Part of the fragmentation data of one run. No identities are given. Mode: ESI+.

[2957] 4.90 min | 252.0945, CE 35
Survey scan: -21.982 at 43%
Major, over 20%: [252.0945]
Minor, up to 20%: [61.9864	90.0644	131.8949	142.1357]

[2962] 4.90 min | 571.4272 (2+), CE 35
Major, over 20%: [133.0852	173.4557	173.4648	177.1113	221.1383	313.4516	608.3767	889.9949]
Minor, up to 20%: [112.9440	117.0904	134.0585	155.9028	164.7562	171.7944	181.7075	202.8384	211.8472	213.1550	235.3158	240.1469	240.6804	252.3792	252.8603	254.5387	268.1369	292.8383	344.1697	442.9476]

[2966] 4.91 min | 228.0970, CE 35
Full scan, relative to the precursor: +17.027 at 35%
Major, over 20%: [79.0539	80.0491	86.1099	103.0537	107.0485	157.0598	182.8101	194.9327	228.1009]

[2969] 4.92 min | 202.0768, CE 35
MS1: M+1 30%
Major, over 20%: [202.0769]
Minor, up to 20%: [55.0408	126.0885	139.9068	156.1374]

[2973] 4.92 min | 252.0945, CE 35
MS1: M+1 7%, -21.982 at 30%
Major, over 20%: [70.0647	173.4571]
Minor, up to 20%: [57.4401	61.7999	65.0963	76.9404	114.5397	133.4561	141.2260	164.7210	173.4660]

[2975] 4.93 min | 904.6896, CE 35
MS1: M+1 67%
Major, over 20%: [114.8648	127.1468	133.0853	226.9715	638.5316]

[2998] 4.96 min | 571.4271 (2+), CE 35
Major, over 20%: [133.0851	147.3463	147.3559	147.3663	173.4571	173.4645	177.1114	221.1377]
Minor, up to 20%: [117.0909	134.0889	147.3380	217.3742	221.6396	234.0586	276.5803	296.5306	301.7345	305.3077	317.9877	328.2502	340.7208	401.1750	428.7618	614.8400	676.3866	820.7030	880.3523	893.0087]

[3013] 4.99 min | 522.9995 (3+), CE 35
Major, over 20%: [132.5817	133.0851	151.8346	173.4605	177.1112	202.1094	221.1373	222.4050	225.7176	232.4949	262.2231	267.7549	280.9345	283.0833	284.3791	297.1259	324.2026	446.1158	540.5386	930.6535]

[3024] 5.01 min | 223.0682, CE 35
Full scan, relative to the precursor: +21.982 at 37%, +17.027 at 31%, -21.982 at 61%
Major, over 20%: [73.0280	76.1110	89.0593	97.9214	148.8809	197.7955	223.0685]

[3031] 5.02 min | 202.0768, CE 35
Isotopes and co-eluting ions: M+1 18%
Major, over 20%: [202.0769]
Minor, up to 20%: [74.0159	88.0388	91.9654	156.1375]

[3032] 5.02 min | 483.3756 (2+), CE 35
Major, over 20%: [117.2878	120.0127	123.1422	126.3126	130.4960	133.0852	147.3431	147.3533	147.3631	147.3726	147.3909	147.8012	157.6649	160.9133	163.9268	165.0038	173.4589	177.1115	178.2312	228.2928	283.1741	326.0795	340.2084	411.4832	451.3191	459.4376	492.2491	910.3100]

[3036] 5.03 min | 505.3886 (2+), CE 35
Major, over 20%: [133.0853	173.4622	177.1115	362.2223]
Minor, up to 20%: [108.6199	117.9649	118.6999	124.8521	125.3501	126.4955	138.7198	140.5526	144.6902	144.7994	151.6684	188.1926	195.1839	199.1236	203.3333	221.1375	265.6376	394.4269	459.2797	459.6335	547.3301	604.5638	971.7890]

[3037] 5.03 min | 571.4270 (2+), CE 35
Major, over 20%: [133.0854	173.4613	177.1114	187.7423	199.1250	764.6694]
Minor, up to 20%: [107.0822	117.0902	118.3577	120.7279	121.7138	127.0672	131.0693	132.7789	134.0890	134.9920	153.7605	212.6828	236.9518	250.5435	255.9814	260.6309	271.6088	316.2932]

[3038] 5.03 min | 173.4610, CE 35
Major, over 20%: [53.1640	55.1101	68.9845	73.8278	83.7275	86.9469	101.2991	147.3400	147.3488	147.3578	147.3682	147.3783	147.3871	154.6206	173.4579]

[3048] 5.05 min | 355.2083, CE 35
Major, over 20%: [79.1152	191.1285	222.0363	290.1252	342.0144]

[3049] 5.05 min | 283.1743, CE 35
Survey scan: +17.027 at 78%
Major, over 20%: [56.0401	62.9564	72.0804	72.8967	84.0438	87.0139	91.0626	129.1015	176.8407	179.0443	184.0987	196.0713	234.1117	250.1174	267.1444]

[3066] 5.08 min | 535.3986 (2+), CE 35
Major, over 20%: [117.0900	121.7651	124.8600	125.2114	127.9762	128.7944	133.0851	140.4561	147.3377	147.3462	147.3562	147.3663	147.3758	149.6649	173.4605	177.1111	178.1151	181.7004	221.1384	299.0594	451.8698	463.3051	471.7957	489.8025	533.4522	683.7642]

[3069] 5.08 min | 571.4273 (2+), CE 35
Major, over 20%: [133.0852	173.4594	177.1112	514.2264]
Minor, up to 20%: [110.5538	115.8463	117.0903	124.0803	127.2655	129.0177	130.6168	134.0889	137.0153	149.7847	166.9493	186.2537	195.2251	199.1234	221.1369	313.8964	373.0639	428.7639	529.8688	546.3687	604.1295	775.9841	796.4623]

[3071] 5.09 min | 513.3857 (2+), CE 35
Major, over 20%: [133.0851	173.4572	173.4662	212.1364	225.7341	291.1386	469.2043	484.2150	496.2161	571.6895	633.0938	1009.0312]
Minor, up to 20%: [113.4538	114.4417	119.6732	126.1621	132.1421]

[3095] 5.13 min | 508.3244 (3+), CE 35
Major, over 20%: [133.0852	173.4614	221.1375	222.2380	239.1487	244.5916	267.0750	367.0436	389.0844	478.2905	491.4297	536.9547	639.3823]
Minor, up to 20%: [130.8529	138.9621	175.7575	186.9649	204.8033]

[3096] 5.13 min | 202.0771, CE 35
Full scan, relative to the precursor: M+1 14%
Major, over 20%: [202.0768]
Minor, up to 20%: [86.0595	114.0541	123.0637	156.1377]

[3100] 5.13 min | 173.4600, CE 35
Major, over 20%: [173.4612]
Minor, up to 20%: [61.8256	63.4254	78.9020	81.8245	88.0354]

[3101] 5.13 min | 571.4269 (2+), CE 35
Major, over 20%: [133.0853	173.4592	514.2252]
Minor, up to 20%: [110.1968	117.1309	129.0238	131.7062	134.0883	164.4843	170.2043	174.8344	177.1112	180.6819	200.6784	267.8327	286.0284	317.6403	522.4883	568.8900	623.5240	748.0773	803.1392	909.8483]

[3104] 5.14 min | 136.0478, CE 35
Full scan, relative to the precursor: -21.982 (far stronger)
Major, over 20%: [70.9855	91.0536	106.8451	124.9097	136.0476]

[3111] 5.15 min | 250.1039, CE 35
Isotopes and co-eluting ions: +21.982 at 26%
Major, over 20%: [114.0656]

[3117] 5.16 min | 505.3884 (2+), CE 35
Major, over 20%: [133.0853	173.4583	177.1112	240.3161	362.7226	426.2729]
Minor, up to 20%: [110.0395	111.1162	115.8697	117.2072	133.4483	134.0888	141.2435	173.4713	193.7434	208.5529	217.0411	317.2253	476.7991	493.9919]

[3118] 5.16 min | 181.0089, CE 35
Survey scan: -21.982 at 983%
Major, over 20%: [57.7453	101.4320	104.2243	168.9158	173.4637	176.7389	181.0092]
Minor, up to 20%: [74.4755	75.3283	81.3101	99.1554	104.8534]

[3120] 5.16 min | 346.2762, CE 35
Major, over 20%: [75.0256	82.0615	93.0362	117.0722	278.7668	304.2286]

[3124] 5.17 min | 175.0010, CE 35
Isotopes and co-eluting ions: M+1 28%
Major, over 20%: [56.2138	76.6212	87.0436	98.9837	104.7651	139.9996	140.2899	173.4575]

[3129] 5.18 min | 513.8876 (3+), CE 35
Major, over 20%: [133.0849	173.4596	496.2141	570.3669	1164.4417	1311.0703]
Minor, up to 20%: [160.6838	165.6655	180.3851	186.7976	207.5640	238.2241	254.9760	281.2083	330.7295	367.8647	421.6153	1275.9854]

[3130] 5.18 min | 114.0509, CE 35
Major, over 20%: [72.0440	86.0708]
Minor, up to 20%: [104.0812]

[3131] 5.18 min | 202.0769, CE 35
Major, over 20%: [202.0769]
Minor, up to 20%: [56.8948	64.0004	72.9100	169.2060]

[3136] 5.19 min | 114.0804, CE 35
Major, over 20%: [72.0440	86.0708]
Minor, up to 20%: [104.0812]

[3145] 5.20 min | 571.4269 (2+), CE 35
Major, over 20%: [133.0852	134.0886	147.3367	147.3561	147.3771	173.4571	173.4644	177.1113	660.3369]
Minor, up to 20%: [113.2718	123.9501	135.0104	137.8670	138.1081	147.3483	147.3667	155.9799	171.3365	183.6179	185.5682	242.5083	256.3740	297.3222	369.0649	385.8321]

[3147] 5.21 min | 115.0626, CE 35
Major, over 20%: [115.0627]
Minor, up to 20%: [70.0647	72.0440	73.0474	86.0708	87.0679	87.0742	105.0848]

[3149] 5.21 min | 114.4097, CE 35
Major, over 20%: [72.0440	86.0708]

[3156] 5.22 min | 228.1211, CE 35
Major, over 20%: [114.0656	115.0689]
Minor, up to 20%: [115.0627]

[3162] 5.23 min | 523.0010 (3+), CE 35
Major, over 20%: [133.0851	173.4604]
Minor, up to 20%: [140.1408	142.6629	151.2673	151.9496	157.1411	158.2444	158.8024	177.1112	187.1324	196.2021	199.1247	216.7105	219.1207	221.1378	269.7440	330.7260	355.0577	421.2809	1273.7375	1380.4681]

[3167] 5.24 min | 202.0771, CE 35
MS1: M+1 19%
Major, over 20%: [202.0769]
Minor, up to 20%: [53.0382	54.9727	68.9760]

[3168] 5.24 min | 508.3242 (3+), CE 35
Major, over 20%: [133.0852	173.4604	177.1113	185.0237	188.0317	198.8682	224.8822	241.2506	434.9927	491.4289	562.6646	934.2506	1063.9800	1169.1227	1171.4109]
Minor, up to 20%: [143.8210	164.7072	182.2598]

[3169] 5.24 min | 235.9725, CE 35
Major, over 20%: [69.7646	70.1899	102.0909	103.5401	105.3942	108.6849	111.5202	114.1314	147.3447	147.3548	147.3642	147.3754	147.3855	161.1360	173.4602]

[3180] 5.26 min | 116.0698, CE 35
Major, over 20%: [59.4180	62.5506	70.0649	79.4750	116.0659	116.0702]

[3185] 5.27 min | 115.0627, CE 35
Major, over 20%: [80.4924	83.7607	87.0741	90.8174	104.3001	115.0627]

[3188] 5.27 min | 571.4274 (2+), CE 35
Major, over 20%: [133.0852	147.3390	147.3501	147.3593	147.3691	164.3026	173.4579	177.1111	221.1381	221.6395	224.5214	244.1529	266.7159	270.9599	295.9060	300.9666	515.0392	563.4139	734.2266	803.7758	834.1856	889.8123	919.9512]
Minor, up to 20%: [147.3313	170.4258	204.5042	301.1981	356.8315]

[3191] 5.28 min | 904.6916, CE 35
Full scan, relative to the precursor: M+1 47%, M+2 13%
Major, over 20%: [116.1284	119.0396	121.8509	133.0853	143.9467	177.1115	201.0020	209.7722	232.0579	386.1425	449.2853	865.6023	888.6713]

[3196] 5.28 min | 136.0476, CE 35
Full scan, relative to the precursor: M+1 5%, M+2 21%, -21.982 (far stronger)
Major, over 20%: [136.0499]
Minor, up to 20%: [77.9105	77.9268	91.0537	118.0395]

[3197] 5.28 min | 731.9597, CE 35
Major, over 20%: [87.0442	89.0599	133.0861	177.1128	239.1488	268.2850	307.9341	622.9099	650.6138]

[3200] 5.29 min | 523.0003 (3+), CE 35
Major, over 20%: [133.0853	147.3390	147.3491	147.3576	147.3671	147.3761	173.4585	177.1114	187.4252	221.1376	222.5743	237.8611	243.1500	353.4122	566.0457	586.8737	610.0267	731.4008	960.3239]
Minor, up to 20%: [141.8113	144.7844	146.3090]

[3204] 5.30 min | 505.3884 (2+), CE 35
Major, over 20%: [105.4001	115.9811	127.3152	133.0852	144.2762	173.4583	193.4197	224.1236	250.8345	260.0693	335.8766	472.1894	769.4506	1004.9680]
Minor, up to 20%: [105.1646	105.5984	111.8066]

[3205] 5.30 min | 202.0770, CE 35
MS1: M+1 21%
Major, over 20%: [202.0769]
Minor, up to 20%: [58.1634	61.9937	64.2514	69.2217	99.4386	105.1602	153.0759	173.4581]

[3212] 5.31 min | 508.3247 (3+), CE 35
Major, over 20%: [133.0853	147.3397	147.3475	147.3574	147.3669	150.5154	173.4561	173.4633	177.1111	195.8840	199.1246	218.7988	223.1959	290.5343	309.3525	450.5619	491.4296	527.5743	740.4600	1128.9072	1228.8142]
Minor, up to 20%: [131.0699	132.7126	147.3752	147.3853	179.9308	189.2549	224.6311]

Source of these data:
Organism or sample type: Homo sapiens
Mass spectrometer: Obitrap ID-X Tribrid
Decomposition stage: Fresh
Time: 2-10 days (fresh, pre-placement)
Clinical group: deceased body donor
Method: HILIC, positive ESI, metabolomics
Material: tibial bone
Study: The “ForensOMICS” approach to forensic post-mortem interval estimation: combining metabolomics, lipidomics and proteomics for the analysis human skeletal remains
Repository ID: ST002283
